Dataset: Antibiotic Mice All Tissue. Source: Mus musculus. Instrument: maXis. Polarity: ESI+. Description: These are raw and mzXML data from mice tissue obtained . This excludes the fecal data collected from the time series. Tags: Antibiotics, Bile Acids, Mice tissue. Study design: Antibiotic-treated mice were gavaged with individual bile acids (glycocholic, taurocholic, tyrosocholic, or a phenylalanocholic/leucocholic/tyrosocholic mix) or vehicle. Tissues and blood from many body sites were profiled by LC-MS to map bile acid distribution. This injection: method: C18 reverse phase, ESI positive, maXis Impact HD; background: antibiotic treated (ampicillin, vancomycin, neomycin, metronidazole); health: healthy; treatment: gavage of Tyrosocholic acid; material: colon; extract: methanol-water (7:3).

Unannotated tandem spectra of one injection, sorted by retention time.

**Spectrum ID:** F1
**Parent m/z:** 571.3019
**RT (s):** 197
mz|I(rel) %
86.099|23
129.102|18
136.079|20
183.151|25
186.122|19
187.105|100
200.099|18
203.125|16
212.101|20
213.125|43
231.112|21
249.123|17
285.154|23
288.143|31
308.159|40
325.185|27
359.213|40
387.205|19

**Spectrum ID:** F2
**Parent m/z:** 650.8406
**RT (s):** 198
mz|I(rel) %
102.057|14
147.113|28
157.134|100
185.128|99
186.128|23
201.126|17
208.068|19
213.123|15
213.159|16
240.097|18
246.181|45
258.115|20
314.175|43
316.155|15
331.192|20
357.220|15
375.232|19
513.264|19

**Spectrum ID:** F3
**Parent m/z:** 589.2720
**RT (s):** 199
mz|I(rel) %
86.096|11
157.133|100
158.135|8
185.129|89
185.164|7
186.131|11
213.159|4
245.138|5
284.198|12
589.269|9

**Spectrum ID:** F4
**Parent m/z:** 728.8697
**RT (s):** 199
mz|I(rel) %
175.119|20
177.052|26
191.119|47
276.134|26
297.192|25
325.186|29
343.209|57
487.262|21
515.298|25
543.291|68
544.298|20
591.301|33
591.809|29
619.818|42
620.316|26
671.352|38
672.349|23
728.867|100

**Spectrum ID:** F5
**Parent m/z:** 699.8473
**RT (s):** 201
mz|I(rel) %
86.097|5
129.104|17
138.054|7
174.052|6
189.088|5
208.062|7
226.115|5
229.156|100
230.074|5
230.157|21
356.221|5
381.112|6
555.268|5
614.287|6
697.255|7
697.295|9
698.262|5
699.848|13

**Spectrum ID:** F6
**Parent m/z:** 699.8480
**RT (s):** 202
mz|I(rel) %
129.102|7
187.110|15
207.059|8
215.144|14
229.154|100
230.159|11
246.098|7
273.086|8
315.164|7
316.167|6
352.097|6
359.147|7
388.102|7
431.177|8
457.239|7
697.271|16
697.333|8
699.843|24

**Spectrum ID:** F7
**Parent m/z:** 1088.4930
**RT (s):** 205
mz|I(rel) %
99.042|7
117.074|6
138.058|6
204.097|7
229.150|6
263.130|6
308.182|7
326.124|6
334.089|10
341.189|7
493.286|8
542.268|8
549.297|6
565.152|9
606.363|6
732.347|6
910.423|6
1088.494|100

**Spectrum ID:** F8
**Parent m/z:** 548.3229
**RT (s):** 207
mz|I(rel) %
86.096|12
127.087|12
129.103|7
155.080|15
199.181|100
200.184|10
203.103|16
215.141|13
226.116|21
227.175|50
228.176|13
231.098|17
244.164|29
302.137|8
325.186|22
341.183|11
358.207|16
361.186|9

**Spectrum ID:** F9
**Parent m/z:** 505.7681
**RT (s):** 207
mz|I(rel) %
110.071|19
129.100|27
130.087|12
157.132|24
185.125|12
187.144|14
201.122|17
203.103|12
213.086|13
215.141|14
229.155|100
230.160|15
235.083|21
243.133|15
252.104|26
288.102|12
434.195|12
503.280|15

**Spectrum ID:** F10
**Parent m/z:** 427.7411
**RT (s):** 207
mz|I(rel) %
101.070|7
110.072|5
120.082|6
173.128|8
181.131|6
185.167|6
187.108|100
188.111|10
200.103|21
200.139|12
201.121|8
215.136|5
217.131|9
229.158|6
243.108|12
314.146|6
339.165|6
425.174|6

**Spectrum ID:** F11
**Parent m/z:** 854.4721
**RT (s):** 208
mz|I(rel) %
187.109|13
200.104|10
314.145|10
328.164|11
341.216|11
356.192|11
425.179|13
442.202|12
510.267|10
527.292|14
538.262|28
555.286|65
556.291|18
640.382|13
651.341|35
652.346|11
668.370|100
669.373|31

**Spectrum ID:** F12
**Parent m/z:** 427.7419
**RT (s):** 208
mz|I(rel) %
86.096|6
116.072|5
120.082|6
136.067|5
155.083|6
173.129|13
175.118|6
181.133|8
183.151|5
185.166|6
187.107|100
200.103|16
200.139|10
201.114|6
217.131|7
243.106|8
311.176|6
314.148|10

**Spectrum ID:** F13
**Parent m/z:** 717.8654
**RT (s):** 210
mz|I(rel) %
147.113|6
186.088|100
187.087|7
190.049|5
226.117|9
234.142|6
271.176|16
299.172|42
300.174|15
334.095|8
335.193|10
352.099|7
450.220|13
549.286|5
568.778|8
569.283|8
625.321|5
717.862|15

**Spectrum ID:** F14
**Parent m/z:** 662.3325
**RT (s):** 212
mz|I(rel) %
186.122|6
189.087|6
200.103|6
200.138|6
201.126|9
203.103|11
213.119|7
215.138|7
217.120|5
228.137|7
229.114|17
229.155|100
230.153|16
402.214|5
659.366|7
660.361|11
660.419|6
662.339|16

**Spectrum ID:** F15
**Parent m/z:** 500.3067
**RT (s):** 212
mz|I(rel) %
84.081|23
86.098|25
110.070|15
120.079|22
129.102|16
136.075|28
173.128|18
175.120|17
183.114|18
187.108|100
188.104|14
197.128|12
200.140|18
211.112|15
212.104|18
212.146|15
229.153|16
240.134|13

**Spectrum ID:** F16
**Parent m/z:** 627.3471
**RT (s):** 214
mz|I(rel) %
86.097|5
187.108|7
215.139|40
216.141|5
229.115|6
243.133|100
244.139|10
274.188|5
310.187|6
342.200|11
344.151|6
345.230|5
401.242|8
457.227|13
458.227|5
473.281|12
624.033|10
627.344|8

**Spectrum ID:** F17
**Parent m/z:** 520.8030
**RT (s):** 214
mz|I(rel) %
86.098|15
127.087|100
136.074|42
147.046|16
155.080|63
156.085|16
173.092|13
177.053|46
197.128|13
201.122|17
211.143|14
215.138|16
219.097|13
219.127|13
243.134|13
248.159|19
265.165|12
438.244|15

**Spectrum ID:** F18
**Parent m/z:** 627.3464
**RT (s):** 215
mz|I(rel) %
102.053|10
169.096|11
175.116|12
187.106|16
207.065|9
211.145|10
215.140|73
216.143|12
217.116|9
229.119|9
229.155|9
243.133|100
244.137|20
342.206|12
457.233|10
473.285|10
624.037|17
625.027|10

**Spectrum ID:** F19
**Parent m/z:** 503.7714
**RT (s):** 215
mz|I(rel) %
86.097|11
120.079|7
129.104|8
136.076|100
137.082|7
169.098|6
171.112|10
199.180|6
201.123|9
212.102|11
215.136|12
243.122|6
257.127|6
294.185|7
300.155|6
359.169|5
380.195|7
488.246|8

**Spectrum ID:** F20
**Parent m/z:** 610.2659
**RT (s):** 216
mz|I(rel) %
86.098|14
120.082|52
129.103|17
136.076|24
158.090|33
174.059|24
175.116|26
187.142|14
201.125|16
212.106|17
215.140|15
231.110|14
235.108|37
244.169|21
263.141|23
322.187|100
323.190|26
610.260|65

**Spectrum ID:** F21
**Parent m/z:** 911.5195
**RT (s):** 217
mz|I(rel) %
173.128|10
203.107|8
207.062|8
208.061|10
212.103|8
215.141|10
218.118|9
229.158|13
311.171|19
352.103|9
374.167|9
481.250|9
509.275|14
539.281|8
608.335|18
614.350|26
794.460|13
911.524|100

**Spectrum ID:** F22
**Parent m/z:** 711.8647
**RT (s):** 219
mz|I(rel) %
185.166|12
213.159|10
229.154|100
230.156|14
711.863|5

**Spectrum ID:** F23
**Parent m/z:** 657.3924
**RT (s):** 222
mz|I(rel) %
130.051|8
143.119|10
147.076|44
171.112|10
183.113|14
200.139|100
201.108|12
201.123|16
228.134|65
229.145|13
260.162|14
317.182|14
331.077|8
341.215|14
398.242|19
399.218|7
399.245|9
430.269|15

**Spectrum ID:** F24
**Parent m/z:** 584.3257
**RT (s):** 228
mz|I(rel) %
120.083|14
129.100|13
132.102|15
136.074|21
143.121|16
147.043|23
177.054|100
183.147|29
189.123|20
201.120|20
211.144|12
213.162|13
215.141|13
229.157|14
237.123|15
265.152|12
411.181|15
441.191|20

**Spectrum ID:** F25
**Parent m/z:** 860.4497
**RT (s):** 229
mz|I(rel) %
120.082|10
177.053|7
214.148|14
242.149|14
268.090|8
268.163|11
343.160|8
343.198|100
344.191|10
372.205|17
389.223|10
445.221|7
472.245|7
500.249|9
501.239|8
518.257|37
519.259|13
860.458|28

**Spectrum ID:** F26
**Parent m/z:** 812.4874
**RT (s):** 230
mz|I(rel) %
177.053|28
207.064|19
215.138|59
240.133|27
244.135|16
285.152|20
368.191|29
371.226|24
467.262|27
481.281|32
485.269|44
553.345|17
570.363|37
580.339|73
581.346|39
598.351|100
599.355|28
812.494|41

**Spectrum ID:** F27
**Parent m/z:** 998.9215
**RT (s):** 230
mz|I(rel) %
147.112|18
234.146|100
272.117|17
274.103|21
387.149|64
388.158|14
420.225|64
421.227|14
545.238|20
573.228|42
630.253|37
631.260|13
793.320|37
794.315|17
817.381|19
850.340|17
931.422|14
998.922|28

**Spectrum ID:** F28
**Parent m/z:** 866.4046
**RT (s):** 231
mz|I(rel) %
120.081|7
159.092|5
207.070|6
246.103|5
263.102|4
263.139|6
316.179|4
333.191|17
334.191|5
433.175|12
442.153|4
491.255|15
492.264|5
516.211|6
534.218|8
702.286|4
703.300|4
866.405|100

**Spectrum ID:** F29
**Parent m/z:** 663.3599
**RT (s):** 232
mz|I(rel) %
120.083|6
129.106|7
143.118|6
147.113|8
187.116|8
187.143|100
188.146|18
201.125|13
215.140|77
216.134|6
233.168|5
243.134|9
298.173|7
302.131|6
316.181|12
344.184|9
411.264|8
443.248|6

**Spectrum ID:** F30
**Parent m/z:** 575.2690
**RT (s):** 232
mz|I(rel) %
116.072|9
159.077|12
177.054|16
187.107|24
201.123|18
211.146|13
213.107|10
215.104|19
215.140|100
217.085|10
217.136|10
232.109|9
243.132|9
261.165|9
263.138|12
312.186|22
341.214|10
414.235|11
